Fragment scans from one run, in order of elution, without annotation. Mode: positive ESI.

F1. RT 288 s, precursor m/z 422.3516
422.348=100|420.361=13|420.316=8|419.716=5|362.885=5|286.279=6|270.246=8|239.159=5|103.082=5|87.046=5

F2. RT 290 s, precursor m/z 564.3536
562.365=13|562.279=31|546.769=7|363.219=9|357.199=8|294.238=21|262.110=9|229.125=38|228.122=100|193.049=8

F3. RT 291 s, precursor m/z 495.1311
495.128=100|439.688=10|389.353=7|388.346=22|344.317=8|336.082=9|330.305=7|133.973=7|110.111=8|102.067=8

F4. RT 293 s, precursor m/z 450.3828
450.377=100|448.356=3|389.345=4|388.342=7|309.166=3|301.289=6|300.287=15|257.272=11|256.264=17|139.052=4

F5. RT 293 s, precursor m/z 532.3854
532.389=64|530.359=41|529.857=27|444.333=31|400.299=26|394.264=20|365.203=32|364.193=100|327.182=23|288.137=35

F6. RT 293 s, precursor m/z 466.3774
466.374=100|464.359=11|449.388=6|431.329=5|418.359=6|315.272=6|228.116=5|177.109=7|101.059=7|87.096=4

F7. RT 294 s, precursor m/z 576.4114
576.407=100|498.312=12|487.360=11|409.238=12|408.216=71|407.213=13|356.280=14|291.218=12|287.147=12|243.129=12

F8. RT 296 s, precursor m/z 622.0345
622.026=100|620.430=47|540.002=8|488.353=6|453.249=16|452.243=38|451.242=7|444.328=9|443.323=6|400.304=9

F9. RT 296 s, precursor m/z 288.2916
286.276=60|231.130=32|228.203=37|227.198=100|226.216=35|196.123=44|139.119=41|106.084=43|102.048=39|85.101=45

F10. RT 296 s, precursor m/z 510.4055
492.750=100|492.308=68|460.789=79|393.310=76|391.301=90|388.342=69|351.830=68|299.205=65|191.151=64|103.077=69

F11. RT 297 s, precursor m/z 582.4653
432.360=53|389.348=12|388.339=100|344.317=13|300.286=22|299.193=12|256.258=15|234.170=14|193.055=12|83.053=10

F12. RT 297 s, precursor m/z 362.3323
321.126=11|317.204=12|283.203=16|226.214=81|212.234=100|206.141=16|187.143=13|151.080=17|147.117=11|89.059=14

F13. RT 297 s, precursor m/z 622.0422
620.425=100|620.356=24|539.998=47|475.989=28|452.244=40|415.968=24|301.224=37|232.120=25|177.113=36|146.097=30

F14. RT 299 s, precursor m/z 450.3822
450.379=100|407.334=2|300.251=1|256.261=1|247.176=1|235.168=1|219.178=1|217.167=1|213.237=2|212.237=22

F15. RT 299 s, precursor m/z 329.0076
329.006=12|252.997=30|251.002=35|216.013=10|213.132=7|176.987=41|174.993=52|140.016=8|115.040=10|98.986=100

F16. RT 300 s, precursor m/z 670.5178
670.511=100|662.887=16|508.183=16|476.395=13|432.371=13|388.341=13|372.166=14|220.089=14|133.085=19|131.068=13

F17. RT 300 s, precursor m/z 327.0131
299.161=9|252.993=8|250.998=44|245.160=7|225.152=6|216.018=7|176.990=16|174.993=66|140.009=11|98.984=100

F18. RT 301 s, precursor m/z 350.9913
348.988=46|335.225=21|333.209=28|306.223=18|259.200=20|181.105=19|167.107=100|159.116=17|157.088=24|147.081=17

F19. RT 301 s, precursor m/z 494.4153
450.333=42|360.228=48|330.213=58|279.693=73|213.225=43|212.238=100|194.127=41|193.153=76|165.064=41|147.105=55

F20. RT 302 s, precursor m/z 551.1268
533.106=10|511.349=4|386.097=18|385.088=50|341.061=8|297.042=4|226.249=4|194.053=9|193.050=100|149.024=42

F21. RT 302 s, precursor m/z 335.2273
333.205=14|318.214=35|317.211=100|299.195=13|273.223=15|272.208=27|271.203=45|253.193=24|195.117=11|171.114=12

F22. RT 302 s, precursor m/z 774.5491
738.120=64|736.406=61|407.248=58|379.800=85|325.138=62|273.186=62|249.167=100|236.194=70|181.120=59|102.066=74

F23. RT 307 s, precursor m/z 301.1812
283.309=39|255.163=44|173.139=56|173.104=41|161.136=40|149.126=46|143.078=40|133.109=42|131.083=100|105.067=43

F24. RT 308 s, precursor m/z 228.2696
228.271=100|212.237=1|204.961=1|200.076=2|191.171=3|163.945=3|153.098=2|135.119=2|119.973=2|97.971=2

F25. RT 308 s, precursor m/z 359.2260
357.206=93|342.238=75|301.794=68|301.214=98|301.112=100|228.117=58|226.221=60|214.210=89|163.078=86|101.952=96

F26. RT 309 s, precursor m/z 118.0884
118.153=10|118.128=18|118.087=100|117.725=10

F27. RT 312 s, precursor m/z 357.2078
355.243=32|340.197=35|339.187=100|295.206=11|271.208=15|239.119=11|233.211=11|233.007=11|224.072=12|211.111=10

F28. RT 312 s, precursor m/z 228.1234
228.120=100|209.129=12|204.969=7|200.046=2|193.014=7|187.960=10|182.983=8|109.102=4

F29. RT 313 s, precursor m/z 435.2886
435.287=35|417.277=25|416.215=37|261.118=26|229.127=40|228.120=100|135.084=40|129.052=31|120.090=29|119.085=24

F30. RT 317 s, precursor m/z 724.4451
724.436=16|722.891=16|437.194=100|397.284=16|307.113=20|302.079=40|193.048=21|133.088=39|131.072=20|89.061=45

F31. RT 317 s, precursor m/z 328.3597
328.357=100|326.342=1|310.254=5|309.254=17|270.239=1|254.227=1|251.004=1|145.094=1|119.085=1|98.989=1

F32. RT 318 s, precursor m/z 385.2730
385.271=15|369.700=13|367.174=12|349.050=12|283.168=10|255.051=13|204.105=17|185.093=100|175.107=10|158.099=11

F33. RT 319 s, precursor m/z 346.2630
324.116=22|308.124=22|304.245=29|288.170=26|273.174=24|251.207=29|227.223=21|206.133=27|188.131=100|155.105=24

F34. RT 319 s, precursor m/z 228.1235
228.122=100|186.981=7|186.010=9|100.933=5

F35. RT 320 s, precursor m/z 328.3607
328.356=100|311.238=2|299.166=1|291.232=1|269.264=6|268.264=20|253.008=2|236.152=1|217.196=1|160.116=1

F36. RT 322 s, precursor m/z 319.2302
319.231=100|301.223=14|274.224=30|273.220=85|273.127=15|271.211=16|256.212=16|245.222=16|187.147=14|95.087=21

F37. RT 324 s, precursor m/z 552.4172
516.264=32|509.151=28|475.198=27|402.316=100|371.223=29|367.133=40|358.285=68|314.263=53|221.149=40|121.954=27

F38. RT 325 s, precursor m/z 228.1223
228.121=100|204.967=9|186.958=12|169.099=10|128.948=13|113.097=16

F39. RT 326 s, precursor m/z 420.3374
367.096=5|322.136=6|319.159=8|237.148=7|227.220=12|226.216=100|215.205=9|211.935=6|198.112=8|173.134=7

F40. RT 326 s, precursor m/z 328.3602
328.356=100|326.342=22|268.261=3|235.201=2|227.228=2|226.220=2|199.105=1|129.076=2|128.068=5|127.082=3

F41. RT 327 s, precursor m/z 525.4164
509.384=54|508.381=100|437.220=16|228.119=26|227.222=19|226.216=71|198.130=16|133.091=17|89.059=16|87.085=18

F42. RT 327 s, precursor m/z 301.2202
301.219=100|285.218=11|257.225=23|255.208=30|199.146=10|135.117=9|123.120=21|109.100=10|105.072=10|104.076=14

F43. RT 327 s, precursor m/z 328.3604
328.356=100|326.346=22|326.310=7|294.326=3|237.231=3|226.219=11|223.135=2|137.132=2|128.073=3|95.088=2

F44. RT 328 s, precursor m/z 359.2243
357.339=34|357.229=56|357.184=42|342.210=49|341.201=100|302.227=33|211.116=33|190.162=33|185.129=39|111.012=34

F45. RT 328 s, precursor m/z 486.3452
413.335=45|411.317=100|394.267=46|393.316=54|223.171=59|205.145=69|198.113=49|189.153=54|161.137=41|133.081=68

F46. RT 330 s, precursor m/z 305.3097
303.226=14|257.233=10|212.236=26|201.161=20|137.117=14|136.112=100|133.102=11|123.115=15|92.059=19|91.055=66

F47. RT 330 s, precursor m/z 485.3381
457.333=47|421.305=63|412.322=65|411.313=100|344.196=46|228.116=77|223.168=61|133.091=51|123.115=47|120.095=45

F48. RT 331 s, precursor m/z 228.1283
211.170=48|168.128=46|165.937=100|145.931=66

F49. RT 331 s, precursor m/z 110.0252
110.023=78|98.852=12|98.013=96|89.008=88|87.002=100|81.936=58

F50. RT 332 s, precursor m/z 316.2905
316.287=74|299.204=70|273.225=36|271.205=99|268.145=35|253.199=100|253.143=36|227.170=34|217.130=35|187.148=51

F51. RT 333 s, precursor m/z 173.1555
134.014=34|131.999=49|131.933=50|103.079=64|89.058=100

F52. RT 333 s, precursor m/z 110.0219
99.950=31|99.875=6|98.512=100

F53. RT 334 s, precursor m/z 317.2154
317.211=100|301.209=9|300.204=6|299.202=31|272.210=5|271.200=6|254.196=8|253.192=24|215.147=5|211.143=7

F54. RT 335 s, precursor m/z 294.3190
292.201=88|265.067=54|249.222=82|233.071=93|218.106=60|198.228=70|189.035=84|177.121=83|101.962=81|89.060=100

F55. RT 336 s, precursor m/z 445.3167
445.315=100|443.319=12|428.301=13|411.168=14|384.212=14|377.210=12|342.049=13|309.258=12|295.679=17|133.091=14

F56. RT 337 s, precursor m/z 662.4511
662.444=100|610.787=1|476.275=1|369.258=1|359.202=1|356.147=1|254.149=1|183.106=2|133.081=2|89.061=2

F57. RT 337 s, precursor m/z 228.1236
228.121=100|211.126=11|205.092=17|204.033=2|195.135=16|187.960=9|165.067=8

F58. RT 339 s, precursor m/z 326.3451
324.169=64|307.247=46|285.271=59|282.312=46|225.048=70|145.095=48|138.089=41|123.111=100|105.072=67

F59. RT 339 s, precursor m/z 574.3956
574.394=100|400.161=8|388.335=8|369.738=9|327.132=10|275.109=8|235.140=9|228.118=18|177.123=13|103.034=8

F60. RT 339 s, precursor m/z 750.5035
750.495=100|748.541=33|748.489=16|747.973=21|652.841=13|305.309=25|304.298=27|247.169=13|210.109=13|183.073=15

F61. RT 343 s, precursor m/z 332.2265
316.195=38|315.192=100|251.183=18|214.077=21|207.106=20|188.113=19|187.112=84|161.131=41|159.120=17|148.096=19

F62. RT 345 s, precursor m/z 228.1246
228.122=100|226.216=8|217.200=8|209.200=8|208.105=11|206.965=10|187.167=13|183.178=9|163.943=3|97.988=9

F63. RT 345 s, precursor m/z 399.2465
397.322=6|379.323=4|341.210=4|320.291=18|319.284=100|207.138=3|151.099=21|133.088=8|89.058=4|80.947=3

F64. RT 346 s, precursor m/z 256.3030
256.300=100|233.025=9|223.135=6|219.210=6|195.193=2|149.139=7|147.127=1|107.085=9|103.067=8|95.083=10

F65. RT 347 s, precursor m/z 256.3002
237.198=83|219.211=70|219.156=74|215.970=56|200.165=49|147.112=94|135.122=93|123.123=100

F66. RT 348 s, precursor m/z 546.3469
544.371=26|503.322=26|468.389=33|380.170=23|341.206=26|310.177=24|275.200=27|228.121=100|178.081=26|177.079=24

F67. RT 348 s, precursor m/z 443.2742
441.323=6|364.317=24|364.276=6|364.170=5|363.310=100|196.124=7|195.126=31|177.122=4|133.084=4|85.104=5

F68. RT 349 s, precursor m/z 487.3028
485.289=32|485.252=20|449.174=22|432.119=19|413.268=21|408.382=23|408.340=27|407.341=100|407.289=57|103.077=23

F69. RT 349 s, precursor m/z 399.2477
379.306=4|341.241=5|320.273=5|319.291=17|319.248=6|297.294=17|296.295=100|292.171=4|255.171=4|151.098=12

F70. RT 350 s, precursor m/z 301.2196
301.222=100|267.208=22|255.210=70|212.272=25|212.234=60|193.148=26|193.125=36|165.122=22|109.099=24|91.056=41

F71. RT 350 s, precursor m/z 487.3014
408.349=36|407.339=100|407.159=6|401.230=6|400.228=6|364.710=5|299.120=6|239.153=17|153.054=6|133.085=12

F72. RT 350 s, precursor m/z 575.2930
573.272=50|508.316=37|496.387=74|495.382=100|455.354=46|453.390=33|452.389=75|319.228=41|221.135=40|178.116=38

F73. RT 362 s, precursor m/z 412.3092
334.297=19|333.300=100|285.169=6|231.052=12|177.109=9|151.153=7|151.097=38|133.083=7|127.145=10|85.098=13

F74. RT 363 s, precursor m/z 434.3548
406.361=5|390.330=2|356.331=2|356.282=10|355.278=20|241.238=15|240.229=100|232.126=2|228.119=2|212.240=7

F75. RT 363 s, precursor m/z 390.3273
388.282=5|364.312=3|362.326=10|311.244=8|241.235=12|240.231=100|221.127=3|212.240=6|209.102=4|183.131=4

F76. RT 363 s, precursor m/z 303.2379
301.207=41|257.217=69|240.229=42|212.230=100|193.121=70|187.125=38|147.109=46|135.112=36|109.101=43|91.049=54

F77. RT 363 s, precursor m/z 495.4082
493.390=16|492.385=6|479.376=14|478.370=40|256.254=6|255.252=42|254.246=100|241.234=12|240.229=53|212.238=6

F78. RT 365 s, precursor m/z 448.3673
448.362=17|406.345=2|405.325=3|404.339=2|307.167=2|256.257=2|255.251=18|254.247=100|212.241=2|99.043=2

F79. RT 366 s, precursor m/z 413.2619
411.305=4|336.295=5|334.301=24|333.298=100|319.276=7|285.119=4|227.239=4|151.094=48|113.136=4|88.048=4

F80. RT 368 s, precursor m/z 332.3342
332.335=100|241.278=4|240.272=12|225.132=1|204.119=3|203.106=3|151.096=2|137.119=1|136.115=11|91.057=8

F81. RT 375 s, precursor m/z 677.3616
677.356=100|675.512=1|674.519=1|598.462=1|597.458=3|577.414=1|576.400=1|575.413=1|558.399=3|557.401=10

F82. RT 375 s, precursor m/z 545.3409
467.388=8|466.388=27|465.380=100|315.296=5|283.173=15|271.262=5|228.122=9|177.110=7|127.149=6|89.063=10

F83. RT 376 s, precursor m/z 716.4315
713.440=1|636.436=1|622.450=3|621.452=8|621.380=1|620.454=44|619.447=100|449.774=1|448.127=1|177.117=3

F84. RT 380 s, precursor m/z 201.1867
183.168=88|170.926=49|160.986=59|131.103=52|126.100=43|125.098=56|109.101=80|101.060=100|97.101=29|95.085=64

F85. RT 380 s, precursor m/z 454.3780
454.373=84|451.364=11|438.348=37|437.347=100|297.192=11|279.180=10|265.170=9|239.147=25|177.113=16|133.090=17

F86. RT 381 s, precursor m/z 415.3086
413.301=16|413.248=100|397.308=15|376.195=17|365.247=17|299.308=21|287.140=20|205.158=16|177.134=15|128.148=18

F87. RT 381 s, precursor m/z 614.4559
614.451=85|597.418=29|533.392=9|532.387=37|531.387=99|228.201=17|227.201=100|221.138=12|133.086=20|131.079=10

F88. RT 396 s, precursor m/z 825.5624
825.555=100|823.544=5|823.454=12|822.612=3|773.667=3|693.479=4|690.814=3|305.250=4|261.232=3|177.113=5

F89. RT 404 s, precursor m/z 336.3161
334.345=3|320.286=13|319.284=100|257.234=3|152.092=3|151.129=3|151.096=29|133.084=4|99.119=4|89.059=12

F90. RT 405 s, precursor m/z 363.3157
361.372=12|324.062=11|301.862=12|195.124=100|195.100=14|177.116=28|149.023=21|133.084=30|114.091=11|89.062=13

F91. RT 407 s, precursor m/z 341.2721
339.238=79|323.268=65|301.034=76|298.085=81|253.168=85|231.033=70|172.945=78|137.094=78|133.086=100|89.059=93

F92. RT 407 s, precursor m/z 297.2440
283.274=47|279.239=100|278.045=79|257.259=53|257.229=85|249.083=70|230.105=66|188.145=67|154.997=75|126.003=76

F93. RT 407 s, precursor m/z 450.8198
448.275=11|351.702=43|351.199=100|349.222=12|341.208=14|340.226=15|177.115=18|141.162=14|133.086=55|89.063=11

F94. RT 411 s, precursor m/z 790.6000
788.008=35|679.442=36|635.432=45|546.405=35|383.740=36|256.211=34|221.137=38|177.106=36|133.088=100|87.042=40

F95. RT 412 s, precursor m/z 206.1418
206.139=100|189.131=6|188.134=12|170.120=8|167.096=3|160.124=1|160.090=3|153.111=3|117.959=2|102.060=4

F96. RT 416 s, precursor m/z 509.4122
495.391=5|491.310=4|474.282=4|329.202=5|328.208=22|327.198=100|283.167=7|177.109=12|133.085=39|89.059=10

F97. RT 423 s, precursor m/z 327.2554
325.367=19|310.333=16|285.280=38|249.252=16|217.214=14|186.215=24|172.045=15|142.902=15|127.112=100|109.104=27

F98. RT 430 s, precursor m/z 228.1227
228.120=100|149.125=15|145.923=13|141.960=12

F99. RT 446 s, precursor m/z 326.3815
324.362=99|324.321=65|308.252=87|267.906=100|264.200=53|241.125=93

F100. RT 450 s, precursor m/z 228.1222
228.124=100|209.118=18

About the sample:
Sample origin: Homo sapiens
Instrument: maXis
Preparation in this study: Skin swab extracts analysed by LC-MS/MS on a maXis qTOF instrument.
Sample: material: skin swab extract
Dataset: skin swabs
